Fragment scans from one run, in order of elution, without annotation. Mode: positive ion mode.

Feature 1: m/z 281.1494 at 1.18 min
72.0806=5 | 120.0805=31 | 123.0791=4 | 134.0962=100 | 136.0759=5 | 217.0974=3 | 219.1136=3 | 235.1087=7 | 236.0919=3 | 245.0937=3 | 245.1281=10 | 263.1015=17 | 263.1390=18 | 281.1512=89

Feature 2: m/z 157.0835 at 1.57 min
75.9916=2 | 126.9549=6 | 128.0616=3 | 129.0691=6 | 129.1029=2 | 133.9494=4 | 142.0778=8 | 144.9659=6 | 151.9601=4 | 157.0834=100

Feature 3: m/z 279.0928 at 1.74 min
116.0697=1 | 119.9323=1 | 138.1217=1 | 149.0223=2 | 207.0523=2 | 219.0566=14 | 223.0733=1 | 233.0908=1 | 233.1492=1 | 247.1077=4 | 251.1017=1 | 261.0860=3 | 261.1227=8 | 279.0934=100

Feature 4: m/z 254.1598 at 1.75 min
64.0772=42 | 77.0573=37 | 79.1105=44 | 158.9071=37 | 172.1696=42 | 194.0809=67 | 208.0964=100 | 236.0923=96

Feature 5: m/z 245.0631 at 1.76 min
59.0333=1 | 59.0445=2 | 68.0431=1 | 80.0117=1 | 140.9807=1 | 154.8331=2 | 187.0571=7 | 217.0830=2 | 217.1218=2 | 245.0628=100

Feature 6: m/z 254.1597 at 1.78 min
62.0789=27 | 103.0378=54 | 149.0202=32 | 163.0953=54 | 180.0650=36 | 197.0571=33 | 205.0972=34 | 208.0951=80 | 236.0538=37 | 236.0903=100 | 236.1641=37

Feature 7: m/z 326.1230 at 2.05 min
89.0591=33 | 114.8403=20 | 119.8760=20 | 153.0686=62 | 201.8376=20 | 233.0346=100 | 251.0461=42 | 264.0875=22 | 281.1117=23 | 291.0955=42 | 291.1328=20 | 300.2444=22 | 309.1064=61 | 324.0799=21

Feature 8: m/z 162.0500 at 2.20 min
82.9172=12 | 105.0322=11 | 108.1419=10 | 116.0487=11 | 126.0467=13 | 132.1074=10 | 133.0281=100 | 134.0595=25 | 134.0959=19 | 142.0405=21 | 150.0458=43 | 156.0560=29

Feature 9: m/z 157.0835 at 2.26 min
53.9387=4 | 77.0471=4 | 97.0273=6 | 107.8658=3 | 113.0222=8 | 115.9631=5 | 123.9647=4 | 126.9542=9 | 129.0686=8 | 133.9491=10 | 142.0775=20 | 144.9660=12 | 151.9592=9 | 157.0837=100

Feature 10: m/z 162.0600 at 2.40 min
126.8833=9 | 133.0281=100 | 134.0590=28 | 134.0947=18 | 150.0453=29 | 156.0558=26

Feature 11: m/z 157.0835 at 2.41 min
53.0415=2 | 53.9751=2 | 109.8580=2 | 113.0224=3 | 126.9554=9 | 129.0698=10 | 133.9494=6 | 133.9741=4 | 139.0750=3 | 142.0773=14 | 144.9657=10 | 149.1449=2 | 151.9601=5 | 157.0836=100

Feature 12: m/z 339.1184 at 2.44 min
105.1232=6 | 202.8078=6 | 206.0524=7 | 226.0821=100 | 267.1810=22 | 275.1018=7 | 277.1659=32 | 279.0897=12 | 293.1586=11 | 306.2500=6 | 321.1054=24 | 321.1503=22 | 322.1285=9 | 339.1154=30

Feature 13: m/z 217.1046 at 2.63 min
50.0743=2 | 117.0688=3 | 129.0536=4 | 147.0801=3 | 155.0686=4 | 171.0794=4 | 171.1152=3 | 175.0746=3 | 189.0529=4 | 189.0884=5 | 189.1250=4 | 199.0735=3 | 199.1095=4 | 217.1048=100

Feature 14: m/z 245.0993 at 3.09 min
51.0416=1 | 86.0597=1 | 86.0961=32 | 129.0531=1 | 171.0795=1 | 171.1161=1 | 199.0734=1 | 199.1109=1 | 199.1810=1 | 214.1428=1 | 227.0804=2 | 228.1589=1 | 230.2003=1 | 245.0991=100

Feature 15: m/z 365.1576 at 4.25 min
161.0948=3 | 207.0538=8 | 231.1010=3 | 232.1346=4 | 233.0686=13 | 251.0799=8 | 277.0946=13 | 301.1071=3 | 319.1267=7 | 321.1221=12 | 327.1859=3 | 347.1220=10 | 347.1666=80 | 365.1530=100

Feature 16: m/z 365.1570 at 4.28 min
151.0751=3 | 180.0853=3 | 207.0530=7 | 233.0693=12 | 251.0797=7 | 277.0954=13 | 301.1116=5 | 319.1258=9 | 321.1211=12 | 329.1084=3 | 333.1039=4 | 347.1222=8 | 347.1665=70 | 365.1539=100

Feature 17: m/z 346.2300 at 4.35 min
51.9045=96 | 51.9137=81 | 106.0772=94 | 166.0646=84 | 169.1674=91 | 169.2027=100 | 204.0501=86 | 239.8266=84 | 244.2021=98 | 257.7138=93

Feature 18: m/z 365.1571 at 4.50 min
187.0753=3 | 207.0536=13 | 233.0690=19 | 251.0794=15 | 255.1017=3 | 259.0864=3 | 277.0954=24 | 305.1090=3 | 319.1263=3 | 321.1212=21 | 329.1107=3 | 347.1223=5 | 347.1671=16 | 365.1551=100

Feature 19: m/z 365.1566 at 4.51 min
163.0265=3 | 189.0433=2 | 207.0538=13 | 233.0693=20 | 251.0803=13 | 259.0842=4 | 273.1143=1 | 277.0957=21 | 303.1107=4 | 319.1195=2 | 321.1213=23 | 347.1215=3 | 347.1638=12 | 365.1555=100

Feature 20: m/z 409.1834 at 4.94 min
207.0535=3 | 233.0697=10 | 251.0802=7 | 259.0858=3 | 277.0957=9 | 285.1140=2 | 299.1288=1 | 303.1103=2 | 321.1219=5 | 345.1376=2 | 365.1498=9 | 391.1497=2 | 391.1930=16 | 409.1815=100

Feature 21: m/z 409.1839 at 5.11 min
163.0271=2 | 207.0544=6 | 233.0697=18 | 251.0805=14 | 259.0850=5 | 277.0960=22 | 299.1277=1 | 303.1121=4 | 321.1220=10 | 350.1876=2 | 365.1479=16 | 391.1482=1 | 391.1905=4 | 409.1826=100

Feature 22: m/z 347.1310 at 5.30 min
289.1256=29 | 347.1315=100

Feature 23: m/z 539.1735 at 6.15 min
239.0865=1 | 309.1286=1 | 393.2084=1 | 419.2248=25 | 420.2299=2 | 459.2164=2 | 539.1738=100

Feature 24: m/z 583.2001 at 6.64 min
239.0855=1 | 283.1107=1 | 287.1445=1 | 309.1254=1 | 375.1958=1 | 437.2381=1 | 463.2507=32 | 464.2546=4 | 503.2414=1 | 583.1998=100

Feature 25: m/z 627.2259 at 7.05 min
70.0646=1 | 155.0803=1 | 229.1548=2 | 283.1130=2 | 309.1274=1 | 353.1517=1 | 419.2238=1 | 481.2600=1 | 507.2768=39 | 508.2802=9 | 547.2651=1 | 627.2260=100

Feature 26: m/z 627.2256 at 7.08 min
70.0651=1 | 114.0758=1 | 155.0806=1 | 217.1331=1 | 229.1542=3 | 283.1107=1 | 286.1756=2 | 481.2632=1 | 507.2769=34 | 508.2800=6 | 540.7319=1 | 547.2680=1 | 621.7922=1 | 627.2259=100

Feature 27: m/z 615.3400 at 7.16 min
614.3439=15 | 615.3459=100

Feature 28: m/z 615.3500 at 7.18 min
610.3876=1 | 615.3456=100

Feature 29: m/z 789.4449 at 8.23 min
789.4442=100

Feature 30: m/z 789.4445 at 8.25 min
789.4438=100

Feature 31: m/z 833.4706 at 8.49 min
833.4709=100

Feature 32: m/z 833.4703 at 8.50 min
833.4703=100

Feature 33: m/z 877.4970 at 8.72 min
602.4566=1 | 877.4963=100

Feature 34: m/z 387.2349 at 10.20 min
387.2347=100

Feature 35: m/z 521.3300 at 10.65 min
477.3482=1 | 521.3304=100

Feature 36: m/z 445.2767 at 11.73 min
445.2772=100

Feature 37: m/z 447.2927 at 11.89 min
446.2802=18 | 447.2919=100

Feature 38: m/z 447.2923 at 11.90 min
446.2804=19 | 447.2921=100

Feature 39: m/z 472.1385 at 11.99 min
218.9946=5 | 238.0281=4 | 242.0234=38 | 272.0331=17 | 273.0417=21 | 290.0444=100 | 291.0522=15 | 302.0443=6 | 313.0603=4 | 327.0531=5 | 344.0912=18 | 356.0902=4 | 382.0703=5 | 401.0890=10

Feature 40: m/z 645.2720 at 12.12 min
55.0803=3 | 56.8902=3 | 74.0632=4 | 125.8746=4 | 184.9455=3 | 228.0083=3 | 229.1437=7 | 259.1439=4 | 275.1100=12 | 409.0089=4 | 429.1729=11 | 455.1903=6 | 643.5108=4 | 645.2714=100

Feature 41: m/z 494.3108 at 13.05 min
89.0590=5 | 104.0700=4 | 107.1341=4 | 117.9938=4 | 250.2892=4 | 313.1089=4 | 319.2383=9 | 337.2495=11 | 344.3158=100 | 355.2601=13 | 388.3419=74 | 395.2196=5 | 412.2850=4

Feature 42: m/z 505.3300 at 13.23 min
504.3221=33 | 505.3342=100

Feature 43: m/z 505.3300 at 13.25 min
504.3222=47 | 505.3339=100

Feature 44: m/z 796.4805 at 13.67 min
73.9429=2 | 93.9360=2 | 117.0328=2 | 314.2491=2 | 331.1727=7 | 349.1831=11 | 711.7722=2 | 796.4814=100

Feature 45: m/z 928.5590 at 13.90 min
130.9655=2 | 267.8762=1 | 463.2506=9 | 464.2551=2 | 465.0187=1 | 481.2614=9 | 482.2643=2 | 548.7825=1 | 654.7253=1 | 920.2612=1 | 928.5591=100

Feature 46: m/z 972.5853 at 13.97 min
57.9273=1 | 125.8917=1 | 130.9658=2 | 210.2087=1 | 333.8344=2 | 507.2788=7 | 508.2782=3 | 525.2864=9 | 526.2890=3 | 599.1248=2 | 623.6255=2 | 660.8757=2 | 825.5798=2 | 972.5867=100

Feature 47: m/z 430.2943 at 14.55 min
57.0556=17 | 70.9486=18 | 158.0795=29 | 175.1467=18 | 213.1615=52 | 215.9625=18 | 227.1773=20 | 247.9161=18 | 319.2394=58 | 325.7708=17 | 337.2528=100 | 344.9217=18 | 359.0566=21 | 412.2834=45

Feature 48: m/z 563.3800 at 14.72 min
292.0274=1 | 563.3742=100

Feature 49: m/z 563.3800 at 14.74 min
292.0286=1 | 386.0699=1 | 563.3754=100

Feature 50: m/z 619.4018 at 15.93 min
619.4023=100

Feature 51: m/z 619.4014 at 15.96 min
619.4022=100

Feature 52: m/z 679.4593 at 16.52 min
679.4598=100

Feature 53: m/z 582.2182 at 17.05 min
153.0695=3 | 171.0469=11 | 267.9943=4 | 292.0304=77 | 310.0409=6 | 344.0252=22 | 345.0092=24 | 370.0410=7 | 386.0721=100 | 423.0201=5 | 428.1184=4 | 480.1138=12 | 522.1580=3 | 564.2056=5

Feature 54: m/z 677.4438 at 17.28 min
219.1730=1 | 677.4440=100

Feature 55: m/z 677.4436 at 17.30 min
219.1747=1 | 677.4440=100

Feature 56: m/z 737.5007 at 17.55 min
737.5013=100

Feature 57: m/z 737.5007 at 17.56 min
737.5013=100

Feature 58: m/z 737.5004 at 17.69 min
737.5002=100

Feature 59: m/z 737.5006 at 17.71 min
737.5011=100

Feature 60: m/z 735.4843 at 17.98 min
578.5042=1 | 735.4852=100

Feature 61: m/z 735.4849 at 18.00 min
735.4850=100

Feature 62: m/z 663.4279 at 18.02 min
603.4075=2 | 663.4276=100

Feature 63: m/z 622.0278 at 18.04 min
125.9913=15 | 289.9430=23 | 290.9265=15 | 331.9535=43 | 351.9596=28 | 393.9700=61 | 413.9763=30 | 415.9720=26 | 455.9868=42 | 475.9929=39 | 477.9886=60 | 540.0052=96 | 558.0158=26 | 622.0281=100

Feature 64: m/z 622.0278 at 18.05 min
125.9914=14 | 289.9432=21 | 331.9536=40 | 351.9599=27 | 353.9553=15 | 393.9704=60 | 413.9765=32 | 415.9726=26 | 455.9873=40 | 475.9933=36 | 477.9890=58 | 540.0057=99 | 558.0158=27 | 622.0287=100

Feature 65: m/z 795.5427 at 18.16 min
795.5432=100

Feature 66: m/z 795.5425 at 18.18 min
795.5429=100

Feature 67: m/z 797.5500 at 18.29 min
796.5463=100 | 797.5486=59

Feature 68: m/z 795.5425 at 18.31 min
795.5428=100

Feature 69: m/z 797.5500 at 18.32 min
415.1646=1 | 611.3505=1 | 797.5494=100

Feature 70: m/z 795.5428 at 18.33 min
795.5429=100

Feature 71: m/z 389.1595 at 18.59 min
91.0541=2 | 153.0033=2 | 171.0137=11 | 187.1116=2 | 229.0336=5 | 247.0449=100 | 270.0595=1 | 287.0551=2 | 305.0650=4 | 323.0761=47 | 325.0534=1

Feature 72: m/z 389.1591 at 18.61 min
91.0537=2 | 153.0028=2 | 171.0136=11 | 229.0340=5 | 247.0448=100 | 248.0468=1 | 253.0698=1 | 270.0607=1 | 271.0812=1 | 287.0547=3 | 305.0652=5 | 323.0760=53 | 325.0548=1

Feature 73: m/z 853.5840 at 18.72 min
853.5842=100

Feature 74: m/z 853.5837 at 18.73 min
853.5849=100

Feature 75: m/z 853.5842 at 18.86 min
853.5840=100

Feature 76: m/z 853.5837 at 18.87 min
853.5842=100

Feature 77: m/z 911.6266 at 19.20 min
911.6259=100

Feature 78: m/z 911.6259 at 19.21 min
331.2059=1 | 911.6259=100

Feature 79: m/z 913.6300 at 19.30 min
912.6290=100 | 913.6319=59

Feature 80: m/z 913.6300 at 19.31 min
94.0117=1 | 102.9854=1 | 120.8494=1 | 136.9997=1 | 146.8431=1 | 148.1166=1 | 176.8194=1 | 384.6552=1 | 412.2495=1 | 413.4455=1 | 494.2731=1 | 750.7861=1 | 913.6318=100

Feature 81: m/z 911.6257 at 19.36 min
557.3068=1 | 911.6254=100

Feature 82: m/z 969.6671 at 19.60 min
281.0973=1 | 969.6675=100

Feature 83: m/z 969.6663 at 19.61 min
102.0853=1 | 969.6671=100

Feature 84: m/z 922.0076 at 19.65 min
175.9881=27 | 247.9323=41 | 250.9119=29 | 256.9660=23 | 319.9334=26 | 321.9290=100 | 341.9354=42 | 433.9427=36 | 453.9488=52 | 545.9559=23 | 565.9617=61 | 677.9753=48 | 789.9890=35 | 922.0085=52

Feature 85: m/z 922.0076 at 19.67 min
175.9881=23 | 247.9322=41 | 250.9118=29 | 319.9332=26 | 321.9288=100 | 341.9350=42 | 433.9423=41 | 453.9485=54 | 454.9322=28 | 545.9562=25 | 565.9615=68 | 677.9752=56 | 789.9878=38 | 922.0082=51

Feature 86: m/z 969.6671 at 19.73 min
324.9518=1 | 969.6683=100

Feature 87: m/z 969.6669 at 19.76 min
273.1675=1 | 389.2443=1 | 443.8961=1 | 461.2212=1 | 473.9099=1 | 580.2965=1 | 753.3736=1 | 969.6675=100

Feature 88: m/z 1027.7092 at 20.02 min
299.7898=1 | 1027.7089=100

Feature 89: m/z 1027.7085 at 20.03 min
212.2049=1 | 295.9379=1 | 478.5626=1 | 486.9959=1 | 694.8464=1 | 804.1021=1 | 912.8694=1 | 999.7764=1 | 1027.7098=100

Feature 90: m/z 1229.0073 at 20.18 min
247.9320=35 | 250.9118=11 | 288.0002=10 | 321.9283=37 | 330.9054=100 | 342.9173=12 | 404.9018=80 | 424.9087=18 | 516.9154=57 | 536.9219=29 | 628.9294=25 | 648.9333=19 | 740.9440=11 | 760.9491=11

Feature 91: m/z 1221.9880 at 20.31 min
95.0098=12 | 245.9365=24 | 247.9322=100 | 248.9154=10 | 250.9116=68 | 265.9428=10 | 283.9092=10 | 371.9256=9 | 389.9361=9 | 391.9319=34 | 392.9146=11 | 533.9341=10 | 553.9417=21 | 715.9531=9

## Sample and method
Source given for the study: environmental samples
MS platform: Q Exactive
Preparation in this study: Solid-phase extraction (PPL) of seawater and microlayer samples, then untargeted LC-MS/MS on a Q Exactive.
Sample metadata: extract: solid-phase extraction (PPL); setting: seaspray mesocosm; material: sea surface microlayer
Project: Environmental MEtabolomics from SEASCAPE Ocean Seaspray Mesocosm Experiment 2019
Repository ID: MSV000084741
